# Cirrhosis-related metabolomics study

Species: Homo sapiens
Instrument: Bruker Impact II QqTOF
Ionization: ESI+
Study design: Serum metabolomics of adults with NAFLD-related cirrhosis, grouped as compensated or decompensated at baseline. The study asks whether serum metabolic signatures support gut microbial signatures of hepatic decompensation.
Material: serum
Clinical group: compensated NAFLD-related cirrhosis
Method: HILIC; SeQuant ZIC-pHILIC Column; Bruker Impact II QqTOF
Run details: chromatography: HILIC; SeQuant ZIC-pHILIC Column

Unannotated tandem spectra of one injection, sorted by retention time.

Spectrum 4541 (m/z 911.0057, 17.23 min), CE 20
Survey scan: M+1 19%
moz = { 268.999,418.987,433.007,500.994,515.008,583.000,597.013,664.997,679.013,911.014 };
height = { 39,26,72,45,100,30,38,24,29,41 };

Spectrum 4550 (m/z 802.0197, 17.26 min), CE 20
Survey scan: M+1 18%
moz = { 268.997,351.001,433.004,434.007,515.009,516.011,597.013,679.016,680.023,761.015 };
height = { 70,15,81,11,100,19,40,32,8,21 };

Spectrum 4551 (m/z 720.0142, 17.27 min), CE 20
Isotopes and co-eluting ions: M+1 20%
moz = { 104.992,186.995,268.998,351.001,433.005,434.009,515.009,516.011,597.013,679.015 };
height = { 9,17,96,21,87,9,100,14,22,17 };

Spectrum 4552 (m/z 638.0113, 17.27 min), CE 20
moz = { 104.993,186.994,268.998,270.001,351.001,433.005,434.008,515.008,516.013,597.011 };
height = { 16,25,100,8,15,51,8,52,7,19 };

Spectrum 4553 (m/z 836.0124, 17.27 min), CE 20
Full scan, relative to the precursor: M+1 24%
moz = { 268.999,351.000,433.004,500.991,515.008,516.010,582.993,597.012,665.000,679.017 };
height = { 52,14,69,28,100,15,13,28,16,27 };

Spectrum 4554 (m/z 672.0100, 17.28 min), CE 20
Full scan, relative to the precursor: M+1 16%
moz = { 104.992,186.994,254.982,268.997,351.002,418.986,433.004,500.990,515.008,597.011 };
height = { 15,22,12,100,17,17,69,24,64,11 };

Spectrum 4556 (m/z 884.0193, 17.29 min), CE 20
moz = { 268.997,433.006,515.011,516.012,597.011,598.017,679.017,680.023,761.014,843.018 };
height = { 38,69,100,16,55,9,35,10,29,29 };

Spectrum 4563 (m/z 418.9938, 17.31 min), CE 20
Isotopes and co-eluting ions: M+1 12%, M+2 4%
moz = { 90.977,104.992,172.979,186.995,254.982,268.998 };
height = { 8,100,13,47,33,49 };

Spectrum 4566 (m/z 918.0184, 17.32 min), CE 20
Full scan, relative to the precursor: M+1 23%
moz = { 268.997,433.005,500.993,515.009,582.998,597.012,679.011,761.015,828.999,843.022 };
height = { 56,63,20,100,15,37,34,21,16,34 };

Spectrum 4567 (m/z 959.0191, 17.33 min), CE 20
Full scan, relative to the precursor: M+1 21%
moz = { 268.999,433.005,500.997,515.007,597.017,679.009,747.001,761.013,843.015 };
height = { 29,44,22,100,25,33,19,21,34 };

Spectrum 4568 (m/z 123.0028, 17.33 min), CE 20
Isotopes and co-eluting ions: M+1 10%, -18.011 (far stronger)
moz = { 81.031 };
height = { 100 };

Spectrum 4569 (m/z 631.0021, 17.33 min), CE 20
moz = { 104.992,186.994,254.983,268.998,351.000,418.991,433.004,500.991,515.009,597.010 };
height = { 14,23,14,100,9,15,40,17,31,9 };

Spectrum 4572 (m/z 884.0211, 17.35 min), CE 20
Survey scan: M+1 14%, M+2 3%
moz = { 268.998,351.001,433.004,434.008,515.008,516.010,597.010,679.013,761.017,843.018 };
height = { 30,12,57,10,100,13,39,41,29,28 };

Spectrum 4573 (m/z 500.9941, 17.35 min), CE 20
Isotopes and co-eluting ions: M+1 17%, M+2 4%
moz = { 104.992,172.979,186.995,254.982,268.998,270.000,336.985,351.002,418.988,433.005 };
height = { 60,8,72,38,100,8,7,9,28,19 };

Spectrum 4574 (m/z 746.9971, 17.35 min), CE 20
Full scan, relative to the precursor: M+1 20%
moz = { 268.998,351.001,418.988,433.004,500.994,515.008,582.997,597.010,665.000,746.998 };
height = { 100,16,39,73,49,48,47,22,17,25 };

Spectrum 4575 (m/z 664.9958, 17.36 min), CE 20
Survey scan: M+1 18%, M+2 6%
moz = { 104.993,186.994,254.983,268.999,351.002,418.990,433.005,500.992,515.009,664.996 };
height = { 10,12,20,100,12,21,33,45,36,18 };

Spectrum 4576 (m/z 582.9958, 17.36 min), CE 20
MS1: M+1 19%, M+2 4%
moz = { 104.993,186.995,254.982,268.998,270.002,351.000,418.990,433.004,500.992,515.008 };
height = { 23,37,35,100,7,5,37,34,29,13 };

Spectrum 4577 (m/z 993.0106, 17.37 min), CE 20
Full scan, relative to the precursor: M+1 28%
moz = { 268.996,433.008,500.992,515.009,664.998,679.012,761.017,829.006,843.028,993.016 };
height = { 30,45,54,100,63,65,34,55,31,81 };

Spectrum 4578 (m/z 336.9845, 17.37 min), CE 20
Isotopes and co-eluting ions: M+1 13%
moz = { 90.976,104.993,172.979,186.995,254.982,268.998 };
height = { 15,100,13,28,16,10 };

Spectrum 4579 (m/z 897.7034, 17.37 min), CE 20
moz = { 268.999,433.005,515.009,597.009,679.014,761.011,843.018 };
height = { 43,64,100,40,25,20,32 };

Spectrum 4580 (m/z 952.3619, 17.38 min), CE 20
moz = { 269.000,433.005,515.006,597.009,679.019,761.017,843.016 };
height = { 35,52,100,33,27,26,28 };

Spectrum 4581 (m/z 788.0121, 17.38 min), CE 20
moz = { 186.995,268.998,351.003,418.986,433.005,500.989,515.008,516.009,597.009,679.014 };
height = { 13,87,16,14,80,19,100,21,29,31 };

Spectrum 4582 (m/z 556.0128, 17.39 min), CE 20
moz = { 104.992,186.995,268.998,270.001,351.002,433.004,434.008,515.008,516.011 };
height = { 36,45,100,7,8,41,3,31,4 };

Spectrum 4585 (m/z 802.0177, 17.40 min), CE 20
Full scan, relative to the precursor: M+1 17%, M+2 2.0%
moz = { 186.996,268.997,351.002,433.005,434.006,515.008,516.012,597.011,679.013,761.018 };
height = { 7,55,13,68,9,100,13,41,29,18 };

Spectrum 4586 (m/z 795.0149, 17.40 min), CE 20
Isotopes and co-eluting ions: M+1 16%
moz = { 268.997,351.004,418.989,433.004,500.992,515.007,582.992,597.012,664.999,679.014 };
height = { 56,14,14,66,23,100,12,31,12,20 };

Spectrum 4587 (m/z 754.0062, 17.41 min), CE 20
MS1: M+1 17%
moz = { 186.994,268.997,351.002,418.990,433.004,500.991,515.006,516.012,597.010,679.010 };
height = { 18,100,17,17,81,34,91,15,23,18 };

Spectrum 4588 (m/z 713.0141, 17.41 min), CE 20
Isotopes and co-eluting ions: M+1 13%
moz = { 186.995,254.981,268.998,351.002,418.989,433.004,500.993,515.008,516.011,597.012 };
height = { 15,12,100,14,19,69,22,61,12,18 };

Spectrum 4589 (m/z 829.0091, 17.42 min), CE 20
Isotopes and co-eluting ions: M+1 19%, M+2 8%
moz = { 268.998,351.005,418.990,433.004,500.992,515.008,597.011,665.000,679.017,829.003 };
height = { 45,16,27,65,52,100,17,33,24,48 };

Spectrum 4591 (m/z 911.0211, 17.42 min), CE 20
moz = { 268.998,418.986,433.002,500.994,515.010,582.993,597.013,664.998,679.017,746.996 };
height = { 25,23,64,58,100,31,33,23,19,28 };

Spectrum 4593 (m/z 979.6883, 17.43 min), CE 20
moz = { 268.996,433.006,515.007,597.008,679.016,761.014,843.018 };
height = { 36,50,100,32,34,24,29 };

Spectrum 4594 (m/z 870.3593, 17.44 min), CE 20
moz = { 268.999,351.002,433.003,500.993,515.009,516.014,597.008,679.015,761.015,843.028 };
height = { 55,13,80,16,100,21,36,34,25,17 };

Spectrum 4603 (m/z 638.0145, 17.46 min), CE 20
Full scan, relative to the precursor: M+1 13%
moz = { 104.992,186.995,268.998,270.001,351.002,433.004,434.007,515.008,516.012,597.011 };
height = { 16,26,100,6,13,56,6,53,7,17 };

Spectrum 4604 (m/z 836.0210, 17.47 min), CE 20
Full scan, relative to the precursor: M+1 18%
moz = { 268.998,351.000,433.005,500.993,515.008,516.013,597.010,665.000,679.013,761.017 };
height = { 57,15,63,25,100,14,31,14,29,14 };

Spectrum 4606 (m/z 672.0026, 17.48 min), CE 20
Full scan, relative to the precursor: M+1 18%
moz = { 104.992,186.994,254.982,268.997,351.002,418.989,433.004,500.992,515.007,597.012 };
height = { 15,25,11,100,17,18,60,24,62,11 };

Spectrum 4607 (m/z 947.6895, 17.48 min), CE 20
moz = { 268.999,433.005,500.991,515.008,597.015,679.015,761.016,843.023 };
height = { 47,70,17,100,35,36,19,28 };

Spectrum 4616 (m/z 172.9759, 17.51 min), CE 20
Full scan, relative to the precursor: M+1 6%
moz = { 70.065,90.977,104.992 };
height = { 27,73,100 };

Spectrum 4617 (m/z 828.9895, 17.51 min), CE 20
moz = { 268.996,418.989,433.004,500.991,515.006,582.997,597.009,664.998,679.012,829.002 };
height = { 43,35,87,80,100,22,20,43,24,60 };

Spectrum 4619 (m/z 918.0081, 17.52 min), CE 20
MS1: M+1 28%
moz = { 268.997,433.003,500.992,515.008,516.011,597.011,679.017,747.002,761.015,843.019 };
height = { 33,63,19,100,16,44,38,15,26,27 };

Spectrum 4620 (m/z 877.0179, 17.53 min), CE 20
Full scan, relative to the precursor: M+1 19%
moz = { 268.998,433.004,500.992,515.007,597.013,665.001,679.017,747.002,761.015,843.018 };
height = { 49,67,21,100,37,18,26,15,21,16 };

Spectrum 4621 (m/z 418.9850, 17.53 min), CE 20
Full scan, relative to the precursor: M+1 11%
moz = { 90.977,104.992,172.979,186.995,254.982,268.998,270.002 };
height = { 8,100,10,50,28,43,4 };

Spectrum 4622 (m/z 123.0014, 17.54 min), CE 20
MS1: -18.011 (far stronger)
moz = { 81.030 };
height = { 100 };

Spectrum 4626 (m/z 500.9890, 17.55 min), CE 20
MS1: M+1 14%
moz = { 104.993,172.979,186.994,254.982,268.997,270.001,336.984,351.002,418.988,433.005 };
height = { 64,12,80,43,100,7,6,11,32,22 };

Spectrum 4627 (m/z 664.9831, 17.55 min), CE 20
moz = { 186.995,254.983,268.998,350.999,418.991,433.004,500.992,501.994,515.008,516.008 };
height = { 14,23,100,13,20,38,55,7,45,7 };

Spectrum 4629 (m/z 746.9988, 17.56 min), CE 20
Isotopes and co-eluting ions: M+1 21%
moz = { 254.981,268.998,351.000,418.989,433.004,500.990,515.008,582.995,597.011,747.003 };
height = { 18,100,21,51,98,51,52,59,30,34 };

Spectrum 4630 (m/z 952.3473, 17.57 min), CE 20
moz = { 268.999,433.002,515.007,516.008,597.009,679.019,761.022,843.015,925.022 };
height = { 32,52,100,14,28,29,18,19,18 };

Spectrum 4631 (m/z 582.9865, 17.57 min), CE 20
moz = { 104.993,186.995,254.982,268.998,270.001,351.001,418.988,433.004,500.992,515.008 };
height = { 19,39,30,100,7,5,34,39,31,12 };

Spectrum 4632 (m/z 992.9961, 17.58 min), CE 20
moz = { 433.006,500.992,515.011,597.012,665.002,679.012,747.013,829.000,843.023,993.010 };
height = { 52,33,100,31,41,51,26,34,23,98 };

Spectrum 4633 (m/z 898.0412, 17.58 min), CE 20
moz = { 268.998,433.005,515.008,516.014,597.009,679.016,761.016,843.023 };
height = { 69,63,100,18,47,45,19,22 };

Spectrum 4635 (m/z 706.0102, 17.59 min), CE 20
moz = { 104.993,186.994,268.997,350.997,433.005,500.988,515.008,516.010,597.007,679.015 };
height = { 12,25,100,15,67,12,57,11,23,14 };

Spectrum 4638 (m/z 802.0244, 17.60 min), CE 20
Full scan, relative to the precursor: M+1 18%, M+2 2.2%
moz = { 186.995,268.998,351.001,433.005,434.009,515.008,516.012,597.012,679.013,761.016 };
height = { 10,52,13,78,6,100,12,40,27,19 };

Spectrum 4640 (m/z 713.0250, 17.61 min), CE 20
moz = { 186.995,254.983,268.997,351.001,418.988,433.004,500.993,515.007,597.010,679.012 };
height = { 19,10,100,14,20,74,29,64,20,11 };

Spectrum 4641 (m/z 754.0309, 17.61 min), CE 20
moz = { 186.994,268.998,351.000,418.989,433.004,500.992,515.007,597.010,665.000,679.012 };
height = { 12,95,19,12,71,24,100,21,13,20 };

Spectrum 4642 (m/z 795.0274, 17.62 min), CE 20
moz = { 268.998,351.003,418.992,433.003,500.994,515.008,516.012,597.012,664.999,679.014 };
height = { 69,15,21,84,31,100,14,32,14,19 };

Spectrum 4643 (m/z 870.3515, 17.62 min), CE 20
moz = { 268.997,351.001,433.004,500.994,515.008,516.010,597.008,679.010,761.023,843.025 };
height = { 63,13,64,14,100,15,41,33,21,20 };

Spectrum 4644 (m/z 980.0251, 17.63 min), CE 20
moz = { 268.997,433.004,515.009,597.010,679.013,761.012,843.018,925.033 };
height = { 40,46,100,28,51,20,40,23 };

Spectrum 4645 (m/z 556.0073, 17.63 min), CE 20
moz = { 104.992,186.995,268.998,270.001,351.001,433.005,434.007,515.008,516.011 };
height = { 35,47,100,7,9,40,4,31,4 };

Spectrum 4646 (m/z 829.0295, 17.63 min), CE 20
moz = { 268.999,351.002,418.990,433.005,500.991,515.007,516.013,597.008,665.000,679.011 };
height = { 39,20,31,78,58,100,18,22,38,31 };

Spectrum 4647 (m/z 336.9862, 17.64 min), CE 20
moz = { 90.976,104.992,172.980,186.995,254.982,268.997 };
height = { 13,100,9,31,14,8 };

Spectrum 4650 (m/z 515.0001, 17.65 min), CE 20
moz = { 104.992,186.995,187.998,268.998,270.001,351.001,433.004,434.007,515.008 };
height = { 45,74,3,100,6,10,31,3,7 };

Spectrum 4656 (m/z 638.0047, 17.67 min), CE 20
moz = { 104.993,186.995,268.998,270.001,351.002,433.005,434.008,515.008,516.011,597.012 };
height = { 18,27,100,8,13,60,6,57,7,17 };

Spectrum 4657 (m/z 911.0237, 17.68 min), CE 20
moz = { 268.998,433.004,500.992,515.006,516.008,582.997,597.010,665.000,679.013,746.996 };
height = { 36,68,58,100,19,34,41,27,29,29 };

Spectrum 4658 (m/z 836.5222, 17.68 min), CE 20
moz = { 268.998,351.001,433.003,500.990,515.008,516.015,597.010,665.004,679.016,761.017 };
height = { 61,15,70,28,100,13,34,15,31,17 };

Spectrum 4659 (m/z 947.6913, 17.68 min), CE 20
moz = { 268.997,433.004,515.007,597.011,679.014,761.016,843.017 };
height = { 37,63,100,39,29,19,32 };

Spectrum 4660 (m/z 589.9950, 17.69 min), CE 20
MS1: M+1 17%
moz = { 104.992,186.994,254.981,268.997,270.002,350.999,418.988,433.005,500.992,515.006 };
height = { 22,29,15,100,6,9,14,32,16,30 };

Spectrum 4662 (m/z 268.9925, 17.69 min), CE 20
moz = { 104.992,186.995 };
height = { 100,10 };

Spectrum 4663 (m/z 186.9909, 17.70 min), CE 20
moz = { 104.992 };
height = { 100 };

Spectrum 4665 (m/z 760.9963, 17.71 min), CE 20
moz = { 186.995,268.998,351.000,433.005,434.009,515.008,516.011,597.012,598.014,679.015 };
height = { 10,77,15,100,11,90,13,62,10,23 };

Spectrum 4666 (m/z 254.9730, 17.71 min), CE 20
moz = { 90.977,104.993,172.979,186.995 };
height = { 22,100,5,7 };

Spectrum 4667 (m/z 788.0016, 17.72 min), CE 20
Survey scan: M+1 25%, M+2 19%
moz = { 186.994,268.997,351.002,433.005,500.988,515.007,516.013,597.013,679.014,761.013 };
height = { 21,90,15,91,14,100,15,38,22,11 };

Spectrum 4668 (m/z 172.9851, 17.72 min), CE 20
moz = { 90.976,104.992 };
height = { 67,100 };

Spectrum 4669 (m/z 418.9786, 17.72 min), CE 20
moz = { 90.977,104.993,172.979,186.994,254.982,268.998,270.000 };
height = { 9,100,10,49,31,46,3 };

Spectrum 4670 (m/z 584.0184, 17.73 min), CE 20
moz = { 104.992,186.995,254.982,268.997,270.002,351.002,418.989,433.004,500.992,515.007 };
height = { 20,33,30,100,8,5,31,32,24,10 };

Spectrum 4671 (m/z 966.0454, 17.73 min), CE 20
moz = { 268.997,433.006,515.008,516.011,597.013,679.014,761.014,843.019,925.015,926.029 };
height = { 25,63,100,16,36,47,29,52,29,9 };

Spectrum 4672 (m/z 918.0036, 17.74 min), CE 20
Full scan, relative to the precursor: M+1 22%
moz = { 268.997,433.004,515.007,516.011,597.011,665.002,679.013,761.017,829.007,843.018 };
height = { 40,63,100,20,38,21,33,23,18,21 };

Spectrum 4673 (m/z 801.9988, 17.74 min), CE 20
moz = { 186.994,268.998,351.001,433.004,434.006,515.008,516.009,597.011,679.014,761.015 };
height = { 7,58,13,72,7,100,19,39,28,19 };

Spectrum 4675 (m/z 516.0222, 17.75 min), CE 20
moz = { 104.993,186.995,187.998,268.998,270.002,351.001,433.005,434.007 };
height = { 50,71,3,100,7,10,31,4 };

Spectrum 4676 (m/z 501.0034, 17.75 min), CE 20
moz = { 104.993,172.979,186.995,254.981,268.998,270.001,336.986,351.002,418.990,433.004 };
height = { 65,10,78,40,100,6,8,10,37,22 };

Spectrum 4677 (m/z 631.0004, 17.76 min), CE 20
moz = { 104.993,186.995,254.983,268.998,351.000,418.989,433.004,500.992,515.009,597.009 };
height = { 22,26,13,100,12,14,49,17,34,12 };

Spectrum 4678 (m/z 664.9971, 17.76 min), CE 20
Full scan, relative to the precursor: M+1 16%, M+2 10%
moz = { 186.995,254.982,268.998,351.000,418.988,433.005,500.993,501.992,515.008,665.002 };
height = { 11,24,100,15,30,33,61,10,45,21 };

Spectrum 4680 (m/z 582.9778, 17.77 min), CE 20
moz = { 104.992,186.995,254.983,268.998,270.002,351.002,418.989,433.005,500.992,515.008 };
height = { 20,33,30,100,7,5,37,32,30,13 };

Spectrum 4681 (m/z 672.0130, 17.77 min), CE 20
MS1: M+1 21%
moz = { 104.993,186.995,254.982,268.998,351.001,418.989,433.005,500.994,515.009,597.012 };
height = { 10,23,11,100,14,17,54,27,51,9 };

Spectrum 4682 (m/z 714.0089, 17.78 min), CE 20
moz = { 186.994,254.982,268.998,351.000,418.990,433.004,500.993,515.008,597.010,679.011 };
height = { 13,13,100,20,16,68,27,57,18,10 };

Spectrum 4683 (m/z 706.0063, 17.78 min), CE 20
moz = { 104.993,186.994,254.982,268.998,351.001,418.989,433.006,500.997,515.009,679.020 };
height = { 13,22,13,100,23,13,56,15,46,11 };

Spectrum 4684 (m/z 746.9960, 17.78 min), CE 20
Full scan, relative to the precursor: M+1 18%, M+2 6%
moz = { 254.982,268.998,351.000,418.988,433.004,500.994,515.008,582.995,597.010,746.999 };
height = { 27,100,19,43,100,41,63,53,33,32 };

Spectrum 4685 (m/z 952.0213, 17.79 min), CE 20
moz = { 268.998,433.005,515.009,516.009,597.014,679.017 };
height = { 46,62,100,28,41,41 };

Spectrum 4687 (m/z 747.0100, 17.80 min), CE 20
moz = { 268.998,351.001,418.991,433.004,500.991,515.009,582.995,597.014,664.999,746.999 };
height = { 100,25,51,89,48,67,49,26,24,33 };

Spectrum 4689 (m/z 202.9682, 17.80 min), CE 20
moz = { 104.993 };
height = { 100 };

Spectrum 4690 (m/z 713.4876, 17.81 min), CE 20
moz = { 186.995,254.983,268.998,351.001,418.987,433.006,500.993,515.008,582.995,597.014 };
height = { 14,10,100,18,13,62,21,60,10,12 };

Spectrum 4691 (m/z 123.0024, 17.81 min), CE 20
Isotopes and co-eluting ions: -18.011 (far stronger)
moz = { 81.031 };
height = { 100 };

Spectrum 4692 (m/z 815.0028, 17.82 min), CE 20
moz = { 268.998,433.007,515.009,597.009,679.013 };
height = { 68,82,100,36,33 };

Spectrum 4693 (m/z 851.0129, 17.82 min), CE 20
moz = { 515.005 };
height = { 100 };

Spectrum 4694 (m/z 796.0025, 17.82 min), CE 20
moz = { 268.998,418.988,433.004,500.991,515.005,516.015,597.009,665.004,679.013,761.009 };
height = { 88,19,80,34,100,15,31,15,21,14 };

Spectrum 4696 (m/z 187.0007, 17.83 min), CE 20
moz = { 104.993 };
height = { 100 };

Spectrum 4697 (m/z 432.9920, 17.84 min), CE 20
moz = { 104.993,186.995,268.998,270.002 };
height = { 100,56,61,4 };

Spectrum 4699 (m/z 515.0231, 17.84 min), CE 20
moz = { 104.993,186.995,187.998,268.998,270.002,351.001,433.005,434.007 };
height = { 47,69,3,100,6,11,37,4 };

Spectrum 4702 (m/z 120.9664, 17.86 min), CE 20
moz = { 81.031 };
height = { 100 };

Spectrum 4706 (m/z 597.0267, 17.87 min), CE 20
moz = { 104.992,186.995,268.998,270.001,351.001,433.005,434.009,515.008,516.012 };
height = { 17,32,100,6,7,47,6,37,5 };

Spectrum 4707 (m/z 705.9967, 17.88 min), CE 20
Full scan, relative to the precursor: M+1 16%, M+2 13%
moz = { 186.993,254.982,268.998,351.000,418.985,433.006,500.991,515.008,597.008 };
height = { 17,15,100,25,14,60,23,55,17 };

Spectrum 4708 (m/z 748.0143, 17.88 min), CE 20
moz = { 254.981,268.998,351.000,418.989,433.004,500.994,515.008,582.993,597.013,664.999 };
height = { 16,100,18,31,72,40,48,38,23,16 };

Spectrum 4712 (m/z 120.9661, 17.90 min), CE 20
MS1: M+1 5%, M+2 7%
moz = { 81.030 };
height = { 100 };
